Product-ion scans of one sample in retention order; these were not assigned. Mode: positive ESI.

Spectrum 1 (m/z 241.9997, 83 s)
BEGIN PEAKS
190.989   100%
218.984   92%
162.994   28%
134.999   12%
153.010   11%
200.974   3%
172.979   2%
231.970   2%
END PEAKS

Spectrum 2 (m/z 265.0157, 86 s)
BEGIN PEAKS
218.984   100%
190.989   72%
162.994   17%
134.999   8%
153.009   6%
200.973   4%
172.978   2%
END PEAKS

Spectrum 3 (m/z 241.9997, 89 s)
BEGIN PEAKS
190.988   100%
218.983   90%
162.993   28%
134.998   12%
153.009   11%
84.959   5%
200.973   2%
172.979   2%
231.970   1%
208.964   1%
102.970   1%
END PEAKS

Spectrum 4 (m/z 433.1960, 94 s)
BEGIN PEAKS
236.079   100%
212.842   63%
149.011   51%
177.066   22%
196.868   13%
162.043   10%
192.090   7%
133.016   3%
198.865   1%
END PEAKS

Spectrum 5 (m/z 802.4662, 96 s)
BEGIN PEAKS
370.748   100%
212.842   95%
386.722   55%
544.627   36%
214.840   11%
372.744   8%
356.769   6%
354.774   5%
370.801   4%
560.596   4%
530.646   2%
400.818   2%
615.247   2%
216.838   2%
196.868   2%
370.707   2%
126.965   2%
85.969   2%
END PEAKS

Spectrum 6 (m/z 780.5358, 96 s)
BEGIN PEAKS
212.842   100%
370.748   66%
372.745   42%
214.840   37%
528.652   19%
354.774   14%
196.868   12%
386.720   9%
370.698   6%
544.625   5%
388.723   4%
END PEAKS

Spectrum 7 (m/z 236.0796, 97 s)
BEGIN PEAKS
162.043   100%
149.011   29%
177.066   19%
236.080   2%
176.059   1%
END PEAKS

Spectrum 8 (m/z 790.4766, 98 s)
BEGIN PEAKS
370.751   100%
386.723   38%
408.715   23%
212.843   17%
251.030   11%
122.924   10%
302.821   9%
235.056   7%
286.889   6%
386.778   5%
318.794   5%
214.839   5%
380.763   4%
206.886   4%
318.938   3%
454.712   3%
706.189   3%
296.803   3%
309.731   3%
286.851   3%
514.958   2%
459.692   2%
END PEAKS

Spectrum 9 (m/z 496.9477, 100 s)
BEGIN PEAKS
344.999   100%
329.024   28%
122.924   23%
124.922   14%
208.973   11%
192.998   10%
326.988   6%
113.024   4%
267.790   4%
105.887   3%
112.089   3%
END PEAKS

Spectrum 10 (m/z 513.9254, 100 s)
BEGIN PEAKS
346.997   100%
344.999   100%
208.973   44%
124.922   28%
210.971   26%
122.924   18%
192.998   13%
262.932   10%
328.988   7%
326.987   7%
261.927   6%
192.911   6%
175.036   6%
433.169   6%
167.931   5%
126.920   5%
390.100   5%
478.775   5%
301.770   5%
END PEAKS

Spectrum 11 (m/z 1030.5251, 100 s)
BEGIN PEAKS
206.886   100%
290.847   73%
122.924   49%
274.873   23%
208.973   10%
222.988   8%
290.812   6%
190.912   6%
759.326   4%
208.884   4%
628.694   4%
251.031   4%
307.727   3%
315.294   3%
105.854   3%
273.961   3%
END PEAKS

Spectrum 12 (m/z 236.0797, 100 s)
BEGIN PEAKS
162.043   100%
149.011   26%
177.066   22%
162.065   2%
END PEAKS

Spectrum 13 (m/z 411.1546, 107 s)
BEGIN PEAKS
104.107   100%
184.064   76%
112.050   63%
196.924   2%
END PEAKS

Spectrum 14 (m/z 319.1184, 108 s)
BEGIN PEAKS
184.064   100%
104.107   39%
136.062   21%
86.096   1%
END PEAKS

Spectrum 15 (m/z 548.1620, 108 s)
BEGIN PEAKS
206.046   100%
173.518   18%
173.499   14%
146.972   9%
180.003   3%
END PEAKS

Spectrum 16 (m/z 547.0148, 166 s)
BEGIN PEAKS
372.999   100%
310.998   95%
354.988   94%
329.009   42%
336.978   40%
283.003   39%
235.003   29%
216.992   27%
267.008   23%
239.013   21%
292.989   11%
257.024   10%
301.014   9%
173.003   9%
163.018   8%
264.992   6%
139.002   6%
145.007   5%
325.820   5%
156.995   5%
285.020   4%
254.065   4%
END PEAKS

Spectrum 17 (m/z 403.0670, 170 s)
BEGIN PEAKS
241.014   100%
202.962   16%
184.951   16%
228.944   10%
201.036   7%
157.965   6%
152.997   6%
237.859   5%
401.206   5%
147.062   5%
END PEAKS

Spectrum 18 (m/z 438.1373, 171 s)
BEGIN PEAKS
438.137   100%
276.084   67%
335.111   33%
82.026   17%
379.100   10%
336.108   5%
255.279   4%
217.116   4%
371.271   4%
185.042   4%
209.132   4%
END PEAKS

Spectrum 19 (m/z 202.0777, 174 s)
BEGIN PEAKS
157.076   100%
130.065   90%
185.070   6%
202.079   4%
180.035   3%
END PEAKS

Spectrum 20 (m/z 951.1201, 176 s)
BEGIN PEAKS
492.140   100%
362.077   20%
474.130   17%
403.092   6%
456.118   6%
344.065   5%
419.077   4%
202.107   4%
291.039   3%
475.859   2%
260.009   2%
881.016   2%
702.624   2%
101.938   2%
95.936   2%
END PEAKS

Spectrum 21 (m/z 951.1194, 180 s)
BEGIN PEAKS
492.140   100%
362.077   21%
474.130   18%
403.092   7%
456.122   5%
492.057   5%
344.067   4%
202.106   3%
372.060   3%
947.976   2%
404.898   2%
818.956   2%
121.860   2%
END PEAKS

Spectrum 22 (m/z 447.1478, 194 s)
BEGIN PEAKS
447.147   100%
315.105   12%
285.075   9%
154.944   5%
END PEAKS

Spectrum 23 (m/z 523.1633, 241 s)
BEGIN PEAKS
361.111   100%
173.500   19%
173.519   15%
301.090   4%
417.618   4%
183.301   4%
130.921   3%
END PEAKS

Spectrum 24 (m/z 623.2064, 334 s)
BEGIN PEAKS
188.070   100%
299.092   40%
146.060   8%
205.096   6%
404.472   4%
605.341   4%
265.773   3%
327.135   3%
END PEAKS

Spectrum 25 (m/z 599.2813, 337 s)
BEGIN PEAKS
188.071   100%
205.097   12%
197.117   10%
146.060   10%
133.100   10%
169.123   5%
151.112   4%
513.047   4%
215.128   4%
115.039   3%
128.926   3%
109.100   3%
END PEAKS

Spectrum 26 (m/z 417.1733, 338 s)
BEGIN PEAKS
237.110   100%
399.163   23%
191.104   12%
255.065   12%
255.121   9%
203.053   5%
417.172   5%
185.042   3%
219.099   3%
237.070   2%
209.115   2%
352.155   1%
105.983   1%
END PEAKS

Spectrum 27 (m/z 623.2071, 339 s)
BEGIN PEAKS
188.070   100%
299.092   19%
146.059   10%
205.098   7%
137.099   4%
527.489   3%
END PEAKS

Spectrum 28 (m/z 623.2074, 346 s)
BEGIN PEAKS
188.070   100%
299.092   23%
146.060   8%
205.097   6%
614.559   6%
198.868   6%
220.223   5%
360.133   5%
END PEAKS

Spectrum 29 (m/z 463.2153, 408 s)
BEGIN PEAKS
463.215   100%
173.509   53%
317.159   11%
142.253   5%
178.763   5%
END PEAKS

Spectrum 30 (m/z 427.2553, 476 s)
BEGIN PEAKS
179.034   100%
181.133   41%
161.079   19%
280.202   15%
160.076   8%
134.976   7%
289.296   7%
326.846   6%
99.872   6%
91.970   6%
88.917   5%
END PEAKS

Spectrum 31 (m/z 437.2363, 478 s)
BEGIN PEAKS
437.236   100%
139.039   18%
149.060   16%
393.181   6%
99.109   4%
END PEAKS

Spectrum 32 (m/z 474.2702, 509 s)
BEGIN PEAKS
128.070   100%
173.518   16%
173.499   13%
312.217   7%
126.351   4%
119.724   4%
222.605   4%
97.505   4%
144.537   3%
96.605   3%
96.994   3%
END PEAKS

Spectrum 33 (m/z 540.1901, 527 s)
BEGIN PEAKS
219.101   100%
209.081   59%
149.059   32%
181.086   29%
177.054   28%
189.091   15%
153.092   10%
121.065   8%
104.111   6%
223.042   6%
111.859   5%
181.101   5%
END PEAKS

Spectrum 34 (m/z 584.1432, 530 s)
BEGIN PEAKS
254.048   100%
153.018   14%
209.027   13%
208.042   6%
177.055   6%
270.079   3%
333.044   2%
149.006   2%
155.016   2%
488.348   1%
131.054   1%
487.550   1%
247.825   1%
END PEAKS

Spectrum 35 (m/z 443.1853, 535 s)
BEGIN PEAKS
149.074   100%
261.127   43%
165.054   23%
123.044   22%
131.063   16%
323.092   12%
132.048   10%
265.087   7%
102.037   7%
249.275   5%
92.038   4%
END PEAKS

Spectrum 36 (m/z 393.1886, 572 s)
BEGIN PEAKS
393.188   100%
138.173   3%
108.103   3%
205.782   3%
86.968   3%
END PEAKS

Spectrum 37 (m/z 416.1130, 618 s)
BEGIN PEAKS
389.102   100%
322.071   79%
416.113   77%
401.089   52%
374.078   13%
307.047   9%
373.095   6%
395.016   4%
378.216   4%
228.211   4%
END PEAKS

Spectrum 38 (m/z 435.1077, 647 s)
BEGIN PEAKS
435.108   100%
241.050   18%
282.052   15%
270.052   10%
403.080   9%
273.145   5%
420.087   4%
END PEAKS

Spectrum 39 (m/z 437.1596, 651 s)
BEGIN PEAKS
437.159   100%
323.093   3%
127.039   2%
220.905   2%
END PEAKS

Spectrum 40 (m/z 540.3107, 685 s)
BEGIN PEAKS
496.321   100%
478.311   90%
143.027   46%
201.093   34%
463.288   26%
168.059   24%
118.086   20%
277.216   11%
202.101   9%
247.170   8%
249.222   7%
295.226   6%
169.067   5%
231.210   5%
179.143   4%
161.131   4%
100.076   4%
171.116   4%
121.102   4%
147.117   3%
END PEAKS

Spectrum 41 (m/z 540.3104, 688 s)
BEGIN PEAKS
496.321   100%
478.310   74%
143.027   49%
201.093   29%
463.287   24%
168.059   22%
118.086   20%
277.216   13%
202.101   12%
295.227   6%
249.221   6%
169.067   5%
231.211   4%
437.247   4%
184.090   4%
161.133   3%
102.091   3%
119.085   3%
107.085   3%
165.127   3%
183.082   3%
419.237   2%
END PEAKS

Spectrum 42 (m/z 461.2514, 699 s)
BEGIN PEAKS
461.251   100%
299.091   15%
127.038   2%
342.653   2%
END PEAKS

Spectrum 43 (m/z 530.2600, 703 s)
BEGIN PEAKS
219.138   100%
98.079   30%
206.944   30%
120.945   28%
END PEAKS

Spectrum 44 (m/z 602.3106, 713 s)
BEGIN PEAKS
455.258   100%
352.231   40%
326.215   21%
242.121   20%
344.140   20%
231.043   20%
409.253   19%
309.189   17%
334.220   13%
277.216   10%
308.205   8%
437.246   8%
294.242   6%
335.203   6%
162.022   6%
362.214   5%
527.277   5%
291.177   4%
182.154   4%
283.242   4%
273.724   3%
257.302   3%
END PEAKS

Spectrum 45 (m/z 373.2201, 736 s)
BEGIN PEAKS
373.220   100%
313.201   6%
281.921   4%
80.963   4%
88.031   4%
END PEAKS

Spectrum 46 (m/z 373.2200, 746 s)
BEGIN PEAKS
373.220   100%
313.198   26%
315.673   6%
110.905   5%
END PEAKS

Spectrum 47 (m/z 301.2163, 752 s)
BEGIN PEAKS
204.174   100%
232.206   11%
256.213   6%
230.188   4%
256.720   4%
109.958   4%
97.900   4%
261.044   4%
END PEAKS

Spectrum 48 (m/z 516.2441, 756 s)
BEGIN PEAKS
219.139   100%
237.149   30%
147.117   30%
119.034   20%
149.133   15%
201.127   10%
127.040   7%
173.133   7%
245.819   7%
438.224   6%
97.029   6%
468.906   6%
348.327   6%
191.145   5%
END PEAKS

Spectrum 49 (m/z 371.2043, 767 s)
BEGIN PEAKS
371.204   100%
173.515   37%
354.158   11%
173.497   9%
114.985   5%
144.315   4%
END PEAKS

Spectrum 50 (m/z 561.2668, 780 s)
BEGIN PEAKS
561.267   100%
443.242   14%
217.801   5%
162.796   4%
END PEAKS

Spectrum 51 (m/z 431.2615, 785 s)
BEGIN PEAKS
431.262   100%
173.500   21%
173.519   15%
390.555   4%
101.680   4%
END PEAKS

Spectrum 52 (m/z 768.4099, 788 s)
BEGIN PEAKS
585.336   100%
603.347   50%
567.327   35%
482.309   32%
500.319   24%
466.315   15%
231.043   14%
657.357   14%
397.310   10%
425.300   9%
639.345   9%
464.299   7%
484.325   6%
407.292   5%
177.033   5%
379.297   5%
306.971   4%
271.245   4%
282.111   4%
END PEAKS

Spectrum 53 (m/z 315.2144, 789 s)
BEGIN PEAKS
315.214   100%
187.075   25%
171.078   5%
110.113   5%
133.172   5%
END PEAKS

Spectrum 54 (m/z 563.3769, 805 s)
BEGIN PEAKS
563.377   100%
197.815   4%
446.161   3%
269.811   3%
END PEAKS

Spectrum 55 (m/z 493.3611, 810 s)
BEGIN PEAKS
250.178   100%
266.173   36%
173.502   13%
173.517   11%
148.519   9%
398.283   7%
140.539   6%
211.373   6%
119.439   6%
213.644   5%
END PEAKS

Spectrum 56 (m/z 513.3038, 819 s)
BEGIN PEAKS
513.303   100%
173.517   36%
173.496   20%
113.382   6%
94.757   5%
END PEAKS

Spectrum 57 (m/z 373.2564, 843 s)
BEGIN PEAKS
373.256   100%
325.386   6%
335.113   6%
103.970   5%
141.991   5%
END PEAKS

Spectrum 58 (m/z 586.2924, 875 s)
BEGIN PEAKS
571.269   100%
287.127   77%
213.090   70%
135.080   20%
403.190   11%
209.117   10%
497.230   9%
269.119   6%
343.152   5%
428.445   3%
83.893   3%
END PEAKS

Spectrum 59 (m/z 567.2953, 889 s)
BEGIN PEAKS
327.159   100%
135.080   91%
173.096   23%
209.117   21%
175.075   16%
133.065   9%
265.015   6%
527.540   6%
402.123   6%
435.393   6%
116.924   5%
END PEAKS

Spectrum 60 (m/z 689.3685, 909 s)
BEGIN PEAKS
135.080   100%
209.117   39%
325.180   21%
237.149   17%
173.096   13%
107.049   4%
191.107   4%
103.075   2%
147.081   2%
161.096   2%
493.258   2%
209.140   1%
237.174   1%
END PEAKS

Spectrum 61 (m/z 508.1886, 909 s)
BEGIN PEAKS
299.061   100%
223.063   48%
184.073   38%
225.042   31%
285.010   17%
359.029   15%
355.071   13%
167.055   10%
409.916   7%
281.050   6%
END PEAKS

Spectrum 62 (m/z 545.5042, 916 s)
BEGIN PEAKS
472.415   100%
123.116   69%
545.505   44%
406.369   16%
329.043   6%
460.893   6%
333.007   6%
326.199   6%
120.892   6%
98.112   6%
108.849   5%
END PEAKS

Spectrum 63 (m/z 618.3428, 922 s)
BEGIN PEAKS
135.080   100%
223.133   31%
419.222   8%
325.179   7%
283.018   4%
352.845   3%
434.428   3%
END PEAKS

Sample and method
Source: Sorghum bicolor
Acquired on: Orbitrap Fusion
Preparation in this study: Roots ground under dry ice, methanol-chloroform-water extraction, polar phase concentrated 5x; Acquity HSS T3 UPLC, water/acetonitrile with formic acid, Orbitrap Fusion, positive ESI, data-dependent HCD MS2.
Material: root
Strain: accession PI29
Method: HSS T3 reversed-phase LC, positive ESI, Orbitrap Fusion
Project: Sorghum Root Metabolomics
